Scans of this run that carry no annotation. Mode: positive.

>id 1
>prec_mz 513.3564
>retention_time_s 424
mass|Relative intensity
131.051|18
231.095|19
285.174|15
304.207|18
311.294|20
313.222|16
369.214|17
378.902|18
427.208|16
428.221|19
429.210|15
454.472|18
458.366|18
482.303|22
510.331|16
511.375|15
511.798|17
513.357|100

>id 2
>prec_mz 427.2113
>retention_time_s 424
mass|Relative intensity
217.120|5
229.196|5
263.170|6
268.002|4
282.256|5
311.193|4
313.215|4
337.204|4
339.063|5
343.251|5
353.215|5
363.682|5
365.301|5
394.257|5
410.324|5
424.342|5
425.217|14
427.211|100

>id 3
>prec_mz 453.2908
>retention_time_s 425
mass|Relative intensity
239.182|19
250.193|14
292.230|21
309.198|17
317.201|22
339.254|18
340.248|22
343.217|16
391.205|20
410.191|15
413.264|15
435.355|20
450.328|18
450.771|30
451.118|26
451.302|22
451.361|24
453.294|100

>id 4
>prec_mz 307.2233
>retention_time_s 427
mass|Relative intensity
96.924|14
153.987|18
207.177|18
261.258|15
262.108|9
263.124|17
264.188|12
265.152|9
285.815|14
291.108|21
291.210|16
297.163|11
305.173|36
305.215|10
305.298|16
307.222|100

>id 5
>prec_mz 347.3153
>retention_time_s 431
mass|Relative intensity
122.048|47
151.072|13
151.094|46
160.103|16
161.092|44
203.178|38
259.762|9
274.182|51
284.095|33
304.179|22
305.204|46
309.230|48
333.301|37
343.099|43
345.170|47
345.214|31
345.242|24
347.316|100

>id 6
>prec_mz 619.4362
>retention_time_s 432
mass|Relative intensity
125.097|8
268.110|11
297.225|7
304.138|8
337.102|7
341.211|10
355.328|7
367.324|7
369.237|10
369.287|7
449.142|7
500.345|8
521.593|11
533.234|10
536.530|7
606.178|8
617.388|10
619.438|100

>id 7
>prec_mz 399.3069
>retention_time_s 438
mass|Relative intensity
133.096|9
169.116|8
233.875|5
271.198|9
286.108|8
293.204|7
296.289|10
317.304|6
339.973|7
342.289|8
347.909|6
349.321|6
355.137|7
372.403|8
382.343|9
397.199|17
397.273|29
399.307|100

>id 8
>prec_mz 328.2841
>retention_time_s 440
mass|Relative intensity
90.052|15
95.093|8
98.091|9
151.145|7
155.175|9
167.177|8
236.208|8
239.126|7
239.239|34
253.252|7
271.175|8
307.189|9
310.279|8
310.922|10
311.287|7
313.260|11
326.382|9
328.284|100

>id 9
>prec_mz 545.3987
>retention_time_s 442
mass|Relative intensity
89.033|14
135.004|13
190.991|12
265.162|12
269.144|12
293.177|24
311.193|18
327.174|12
329.219|12
329.311|16
331.233|12
348.205|15
429.272|13
452.352|12
512.825|12
537.350|17
541.445|17
545.401|100

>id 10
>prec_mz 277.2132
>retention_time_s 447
mass|Relative intensity
75.097|34
107.084|23
114.003|24
133.096|23
149.097|30
163.116|30
167.103|27
167.142|33
183.136|33
211.040|31
219.213|30
220.219|27
233.217|20
243.209|30
254.067|30
261.194|32
261.223|27
277.212|100

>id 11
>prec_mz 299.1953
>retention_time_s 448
mass|Relative intensity
83.065|6
87.937|5
122.105|6
135.118|4
149.129|5
193.159|5
211.210|5
217.205|4
219.201|5
220.213|5
237.213|5
238.231|3
248.210|4
254.235|5
271.225|10
276.233|5
279.235|5
299.195|100

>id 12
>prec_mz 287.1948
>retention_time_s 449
mass|Relative intensity
161.064|10
203.848|11
206.877|14
208.212|13
237.106|11
244.232|11
245.235|10
247.193|6
253.171|12
269.151|5
270.151|8
285.129|8
285.287|9
285.334|10
287.197|100

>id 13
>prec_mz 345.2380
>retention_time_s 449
mass|Relative intensity
131.090|14
222.223|17
239.857|15
241.240|21
258.065|12
265.179|18
277.210|18
282.293|14
287.198|16
299.189|30
302.239|20
317.205|16
326.028|14
335.205|16
343.125|12
343.155|16
343.234|15
345.243|100

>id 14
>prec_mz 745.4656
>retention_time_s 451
mass|Relative intensity
269.000|21
333.241|21
411.207|21
665.440|23
677.483|100
678.478|30
678.524|25
684.384|25
692.572|30
699.246|21
699.588|23
706.411|24
710.082|23
714.102|26
721.086|30
740.108|25
741.580|26
743.454|25

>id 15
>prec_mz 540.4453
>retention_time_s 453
mass|Relative intensity
80.959|4
133.086|5
177.110|6
198.899|4
221.140|4
264.889|4
281.350|4
309.192|5
327.203|7
329.213|7
329.307|6
395.886|4
426.496|4
450.060|4
523.419|75
524.424|23
525.419|9
540.447|100

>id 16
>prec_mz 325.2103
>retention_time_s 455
mass|Relative intensity
97.112|17
132.040|13
144.860|19
157.013|5
182.216|11
243.209|11
259.200|11
265.250|15
277.233|22
278.224|14
282.246|5
285.273|16
287.199|16
306.757|4
309.275|9
323.248|22
325.209|100

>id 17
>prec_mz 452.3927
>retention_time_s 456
mass|Relative intensity
91.067|20
133.088|21
155.180|12
239.145|15
240.171|14
285.279|17
333.196|11
339.250|17
347.322|17
348.319|14
360.191|12
391.346|11
435.368|100
435.438|11
436.382|27
437.335|13
437.366|22
450.248|13

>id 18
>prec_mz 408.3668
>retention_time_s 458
mass|Relative intensity
124.110|25
143.046|31
153.970|21
177.111|33
183.144|18
195.131|50
199.020|55
224.036|19
242.158|23
319.178|21
326.160|21
338.206|31
341.251|21
343.173|22
391.343|100
392.348|55
405.312|25
406.703|32

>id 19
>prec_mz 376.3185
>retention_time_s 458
mass|Relative intensity
172.124|30
174.937|38
219.083|21
220.937|22
228.196|31
240.230|22
241.069|32
333.101|27
373.087|21
374.229|52
376.320|100

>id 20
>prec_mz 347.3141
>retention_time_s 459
mass|Relative intensity
133.082|94
151.092|80
152.099|63
235.242|39
302.117|92
304.231|63
314.254|63
316.924|29
325.187|51
327.289|53
345.242|100

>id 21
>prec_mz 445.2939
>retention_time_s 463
mass|Relative intensity
177.044|4
185.807|5
205.091|5
227.238|5
281.852|2
289.098|8
329.187|5
381.219|4
388.344|4
393.227|3
408.966|6
421.212|4
425.323|3
441.419|2
442.360|4
443.235|5
443.324|5
445.295|100

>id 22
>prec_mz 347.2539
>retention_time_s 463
mass|Relative intensity
233.072|4
236.135|13
307.200|10
309.198|12
311.189|16
340.248|13
345.240|12
347.254|100

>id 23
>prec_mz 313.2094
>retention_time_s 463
mass|Relative intensity
104.953|7
135.048|13
243.083|11
251.214|2
267.228|10
270.963|7
279.162|7
285.058|12
285.230|10
285.253|6
293.258|12
311.245|7
313.211|100

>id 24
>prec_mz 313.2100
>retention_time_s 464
mass|Relative intensity
107.070|7
165.095|9
182.856|6
197.208|9
252.237|11
252.920|9
263.237|7
273.116|6
282.320|8
284.296|10
286.761|11
295.249|11
296.327|8
311.133|7
311.172|7
311.259|18
311.314|9
313.210|100

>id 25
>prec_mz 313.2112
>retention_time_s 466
mass|Relative intensity
135.053|22
137.098|25
212.160|8
233.226|28
295.224|23
310.880|16
311.125|27
311.255|52
313.208|100

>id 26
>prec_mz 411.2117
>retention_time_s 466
mass|Relative intensity
147.046|57
152.062|41
184.096|37
250.180|54
280.189|33
301.206|28
305.165|37
311.259|53
344.183|26
345.173|31
345.236|37
347.266|84
352.224|42
369.799|28
371.157|45
379.243|44
409.285|34
411.210|100

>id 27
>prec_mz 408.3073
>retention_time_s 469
mass|Relative intensity
150.086|28
158.919|48
203.047|36
216.914|25
221.173|54
222.187|38
237.164|30
250.172|100
251.176|31
257.217|32
266.174|28
331.197|29
360.327|31
362.315|31
371.263|34
378.240|33
405.331|27
406.288|36

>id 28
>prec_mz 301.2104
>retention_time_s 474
mass|Relative intensity
109.099|23
111.081|17
111.119|21
162.933|7
187.105|9
197.132|12
215.142|12
220.881|18
235.122|31
240.260|19
245.954|9
257.249|15
258.253|50
299.153|16
301.209|100

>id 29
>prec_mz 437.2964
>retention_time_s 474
mass|Relative intensity
109.099|4
173.917|6
184.893|4
211.132|6
252.882|4
301.209|7
320.862|3
325.211|4
361.143|4
368.728|5
369.198|8
391.204|3
402.224|5
417.323|4
421.293|5
429.696|4
434.217|6
437.298|100

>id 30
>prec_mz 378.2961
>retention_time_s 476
mass|Relative intensity
205.188|3
267.331|5
279.005|3
287.266|5
302.934|5
308.886|4
339.176|4
340.134|5
354.161|4
356.765|1
375.231|4
376.249|4
376.319|4
378.296|100

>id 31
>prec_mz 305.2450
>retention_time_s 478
mass|Relative intensity
104.003|32
133.986|29
168.002|31
266.139|24
285.276|33
303.139|16
303.198|29
305.246|100

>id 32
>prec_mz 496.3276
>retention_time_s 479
mass|Relative intensity
188.106|4
197.958|3
276.150|3
318.240|3
329.194|3
336.156|3
355.313|3
362.929|3
369.153|4
373.210|7
373.716|4
413.260|3
455.230|3
456.137|3
464.249|4
485.828|3
494.770|3
496.330|100

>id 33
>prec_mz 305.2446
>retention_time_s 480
mass|Relative intensity
235.130|32
236.129|27
245.159|38
264.731|34
266.814|12
267.052|12
267.123|13
303.191|18
303.246|38
305.246|100

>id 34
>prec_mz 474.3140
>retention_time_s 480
mass|Relative intensity
157.103|4
219.127|2
224.997|3
254.947|3
270.979|2
311.196|3
334.210|3
351.198|3
351.265|3
444.295|3
463.301|4
463.329|3
469.516|2
471.363|4
471.969|3
472.331|3
472.368|3
474.316|100

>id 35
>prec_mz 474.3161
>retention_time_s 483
mass|Relative intensity
201.092|22
271.057|22
285.263|26
300.079|23
336.955|20
352.186|30
365.236|18
412.164|17
432.055|4
435.288|22
456.247|19
471.352|22
472.332|17
472.362|18
474.317|100

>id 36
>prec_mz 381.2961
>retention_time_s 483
mass|Relative intensity
175.917|8
253.940|12
301.249|9
315.228|15
315.282|10
316.230|6
321.233|12
323.172|10
335.295|7
339.187|9
343.243|9
348.320|10
378.306|12
379.200|12
379.255|9
379.282|8
379.770|8
381.292|100

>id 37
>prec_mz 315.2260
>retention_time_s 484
mass|Relative intensity
195.170|12
224.209|11
235.240|9
249.145|14
272.263|21
273.207|10
313.211|9
313.243|9
313.366|8
315.227|100

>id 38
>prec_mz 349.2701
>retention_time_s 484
mass|Relative intensity
99.099|6
158.961|12
189.169|10
197.129|10
209.196|9
250.142|9
283.233|16
308.320|9
328.226|9
331.298|9
346.773|8
347.192|8
349.271|100

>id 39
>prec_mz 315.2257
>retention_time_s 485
mass|Relative intensity
176.073|24
222.139|20
228.181|24
266.749|25
272.265|16
277.219|40
313.376|17
315.227|100

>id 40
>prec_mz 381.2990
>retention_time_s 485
mass|Relative intensity
203.103|37
227.055|9
237.170|37
242.920|23
247.943|35
253.075|37
313.133|37
315.220|56
363.321|30
377.690|11
378.863|36
381.295|100

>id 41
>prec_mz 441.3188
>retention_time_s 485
mass|Relative intensity
233.180|7
269.143|8
291.209|10
315.225|8
315.865|10
323.226|9
349.190|9
371.155|8
371.316|10
372.156|10
372.291|8
391.341|7
406.221|8
408.297|8
408.780|10
438.303|7
438.795|11
441.321|100

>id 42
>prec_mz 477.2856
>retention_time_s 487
mass|Relative intensity
111.972|30
177.123|32
270.984|31
275.197|21
295.812|21
397.325|100
398.335|34
399.326|37
401.022|23
423.365|21
433.317|18
444.303|35
458.369|44
474.313|36
474.778|35
475.296|36
475.330|32
475.516|26

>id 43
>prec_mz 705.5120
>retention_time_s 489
mass|Relative intensity
158.966|6
216.944|7
222.152|6
298.345|6
344.793|6
362.930|13
375.196|6
379.317|7
382.783|8
415.419|7
498.900|6
499.273|7
524.624|6
566.866|7
566.904|6
669.507|7
702.433|7
705.511|100

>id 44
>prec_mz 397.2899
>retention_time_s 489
mass|Relative intensity
105.063|7
118.963|11
171.115|12
299.084|10
315.219|11
331.085|14
353.301|4
354.274|11
395.210|9
395.258|10
395.323|11
395.368|9
397.291|100

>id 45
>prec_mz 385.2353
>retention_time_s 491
mass|Relative intensity
129.043|23
159.122|17
161.137|22
173.078|18
213.167|20
249.913|15
260.207|13
277.179|15
286.134|24
315.222|43
325.262|15
362.063|4
367.340|17
382.405|11
383.176|24
383.278|21
385.233|100

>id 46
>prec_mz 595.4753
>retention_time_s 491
mass|Relative intensity
113.125|47
188.029|38
226.949|62
258.102|40
260.201|62
313.197|50
353.274|40
357.326|57
372.237|41
372.303|49
411.239|42
456.851|42
551.346|50
561.212|44
561.373|44
562.382|50
593.390|40
595.469|100

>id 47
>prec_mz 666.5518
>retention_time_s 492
mass|Relative intensity
120.986|51
217.181|50
226.947|50
235.114|50
349.175|48
589.292|51
597.354|51
597.675|48
629.905|55
630.920|57
638.053|51
640.242|64
641.744|68
664.440|100
664.491|74
664.622|47
664.936|65
666.553|69

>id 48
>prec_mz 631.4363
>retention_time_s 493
mass|Relative intensity
158.961|11
226.942|12
239.123|10
303.162|17
353.266|11
418.918|12
430.914|27
551.400|11
558.348|15
582.691|13
583.037|11
583.104|16
583.369|30
585.591|12
612.395|29
619.944|10
628.897|11
631.440|100

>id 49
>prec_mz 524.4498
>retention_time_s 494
mass|Relative intensity
117.090|19
126.886|20
177.120|17
269.277|24
271.269|25
288.931|17
295.148|25
313.318|17
320.859|25
441.356|46
441.902|23
442.354|36
488.339|18
498.591|17
503.670|17
507.426|100
508.433|23
524.455|42

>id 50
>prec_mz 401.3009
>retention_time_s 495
mass|Relative intensity
256.095|13
263.108|15
278.712|12
283.249|16
296.292|21
363.249|16
386.251|14
391.719|3
398.328|13
399.214|14
401.301|100

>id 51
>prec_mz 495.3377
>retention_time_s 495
mass|Relative intensity
211.132|15
223.211|10
226.946|16
240.238|6
288.917|10
351.189|9
361.309|8
362.922|8
369.737|8
383.339|7
386.236|6
427.310|6
430.920|8
447.173|11
449.394|6
470.249|15
493.335|10
495.338|100

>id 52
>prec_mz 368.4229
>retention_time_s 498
mass|Relative intensity
236.206|9
252.873|4
261.252|3
300.929|10
301.226|7
303.964|9
305.928|6
308.038|7
316.822|9
330.257|9
330.853|6
368.425|100

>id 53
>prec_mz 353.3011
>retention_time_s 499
mass|Relative intensity
77.991|31
210.118|25
253.877|32
303.277|26
306.091|22
311.127|26
313.307|20
315.282|19
331.302|21
331.329|25
332.303|24
333.303|22
337.303|19
353.299|100

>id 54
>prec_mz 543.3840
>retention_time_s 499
mass|Relative intensity
200.965|34
270.982|27
276.051|22
447.393|32
494.345|29
496.338|32
496.835|23
510.336|29
523.326|29
523.972|31
524.004|25
524.330|46
527.399|23
540.345|24
540.853|25
541.502|51
541.539|35
543.391|100

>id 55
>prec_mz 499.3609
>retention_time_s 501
mass|Relative intensity
99.076|4
226.950|9
327.261|5
340.703|4
362.928|6
364.989|4
430.382|4
439.338|4
452.314|4
452.823|4
454.378|4
479.980|4
495.841|25
496.343|100
496.845|27
497.339|11
497.840|4
499.362|27

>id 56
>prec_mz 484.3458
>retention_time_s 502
mass|Relative intensity
118.835|34
173.155|30
185.134|36
214.156|30
266.061|25
319.142|28
429.284|22
441.331|24
445.307|27
447.304|26
465.360|24
481.206|25
481.261|100
481.372|62
481.759|36
482.106|24
482.267|32
482.367|49

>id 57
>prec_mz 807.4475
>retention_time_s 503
mass|Relative intensity
90.977|8
163.154|10
174.953|11
205.040|9
226.952|8
255.166|10
268.915|9
271.162|9
397.175|9
430.913|10
687.502|33
688.499|12
708.433|9
708.968|9
738.203|9
774.507|9
805.027|9
807.449|100

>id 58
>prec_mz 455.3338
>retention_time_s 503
mass|Relative intensity
207.175|7
320.239|4
320.869|6
325.704|6
343.125|9
371.984|8
387.250|5
404.055|6
413.272|6
414.276|6
417.169|5
423.220|3
429.015|4
439.263|6
452.292|6
452.810|7
453.329|5
455.334|100

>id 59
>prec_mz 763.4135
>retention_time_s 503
mass|Relative intensity
200.957|48
226.947|67
367.278|45
420.877|48
443.378|45
509.460|51
525.286|54
556.856|50
615.089|52
643.469|95
645.477|50
664.439|49
686.456|45
723.242|65
730.470|59
732.245|68
741.728|45
760.508|100

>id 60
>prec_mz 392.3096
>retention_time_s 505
mass|Relative intensity
149.025|10
173.912|11
176.174|7
218.801|2
255.822|11
287.810|5
297.321|11
321.954|8
350.270|11
362.333|10
368.103|6
387.889|4
388.313|3
389.396|11
390.294|5
392.314|100

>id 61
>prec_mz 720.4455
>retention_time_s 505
mass|Relative intensity
425.359|48
447.894|58
511.421|42
587.093|45
630.871|52
649.473|53
686.449|100
686.948|82
687.382|55
687.451|75
687.960|57
697.158|43
708.449|44
716.796|45
717.430|46
717.468|42
717.937|42
718.774|55

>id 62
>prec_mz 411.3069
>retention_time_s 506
mass|Relative intensity
115.017|6
142.097|9
323.223|7
330.998|4
333.185|3
340.821|5
351.164|5
372.145|6
376.334|5
385.267|2
394.929|11
408.290|5
409.151|3
409.199|2
409.244|10
411.306|100

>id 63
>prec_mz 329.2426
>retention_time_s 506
mass|Relative intensity
218.962|24
263.253|3
285.275|21
286.279|18
311.115|7
327.185|18
327.394|22
329.241|100

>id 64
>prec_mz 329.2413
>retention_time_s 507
mass|Relative intensity
96.097|5
196.192|10
268.256|11
285.293|9
286.289|10
290.141|9
290.823|14
327.246|9
329.244|100

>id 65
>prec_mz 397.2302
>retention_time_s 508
mass|Relative intensity
311.308|34
329.235|100
330.231|28
338.279|4
349.246|18
354.289|21
355.256|33
357.153|30
394.320|18
395.305|21

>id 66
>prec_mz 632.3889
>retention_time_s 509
mass|Relative intensity
160.965|21
226.951|23
294.938|18
358.916|19
362.928|62
377.196|18
411.373|22
430.922|39
431.932|24
498.907|22
596.786|22
598.396|93
598.900|94
598.939|28
599.398|100
628.429|22
629.098|21
629.971|24

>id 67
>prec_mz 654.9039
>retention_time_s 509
mass|Relative intensity
158.959|25
200.945|23
233.163|29
242.084|29
316.159|24
382.133|33
409.284|26
447.905|35
483.296|37
486.820|26
503.302|23
522.156|23
576.913|26
619.346|31
620.404|100
620.908|49
652.107|31
654.906|31

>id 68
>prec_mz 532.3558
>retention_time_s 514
mass|Relative intensity
181.059|8
184.890|9
200.117|10
210.118|11
342.395|9
358.772|12
395.241|8
416.868|9
448.074|11
467.289|8
482.311|9
496.319|9
518.333|13
522.373|11
524.345|9
529.517|8
530.377|9
532.357|100

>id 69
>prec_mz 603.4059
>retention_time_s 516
mass|Relative intensity
93.066|29
128.957|29
158.957|26
263.131|33
302.993|31
332.913|25
362.929|26
430.908|30
502.329|26
584.612|41
587.377|37
600.341|25
600.565|23
600.902|30
601.029|37
601.302|25
601.462|84
603.408|100

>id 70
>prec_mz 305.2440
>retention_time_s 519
mass|Relative intensity
103.027|58
217.932|100
227.954|14

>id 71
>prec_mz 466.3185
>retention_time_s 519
mass|Relative intensity
95.085|20
166.871|21
250.176|27
268.090|28
305.095|31
343.246|20
349.286|23
361.324|13
384.193|16
384.950|16
395.296|23
413.785|35
433.268|22
463.656|13
464.222|22
464.256|19
464.361|34
466.316|100

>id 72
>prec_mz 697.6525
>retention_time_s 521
mass|Relative intensity
158.964|50
227.943|36
281.180|39
305.176|39
307.196|34
308.194|38
360.329|100
361.313|38
363.294|42
385.251|42
413.267|54
424.895|73
430.924|57
557.898|38
628.398|38
628.887|50
678.657|35
694.967|37

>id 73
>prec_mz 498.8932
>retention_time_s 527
mass|Relative intensity
123.906|12
162.045|11
226.951|100
227.961|17
282.988|15
294.920|10
294.954|12
356.254|14
362.930|22
363.917|10
399.291|11
427.665|13
434.885|13
495.823|10
496.329|25
496.364|14
496.843|14
497.358|36

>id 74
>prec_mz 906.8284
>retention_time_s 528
mass|Relative intensity
132.010|37
158.965|92
226.948|100
352.900|41
413.259|36
425.314|51
430.921|39
498.901|50
566.889|63
634.874|65
634.888|62
635.872|41
702.872|85
770.820|40
770.864|57
775.758|39
798.517|44
855.539|41

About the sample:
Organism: Homo sapiens
MS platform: maXis
Study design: Skin swab samples were collected from 17 facial spots of one volunteer every day for 10 days to map the skin surface chemistry over time. Beauty products used by the subject were also analysed to relate skin molecules to product exposure.
Preparation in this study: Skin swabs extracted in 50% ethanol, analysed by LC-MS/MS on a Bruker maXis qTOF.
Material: facial skin swab
Time: day 1
Dataset: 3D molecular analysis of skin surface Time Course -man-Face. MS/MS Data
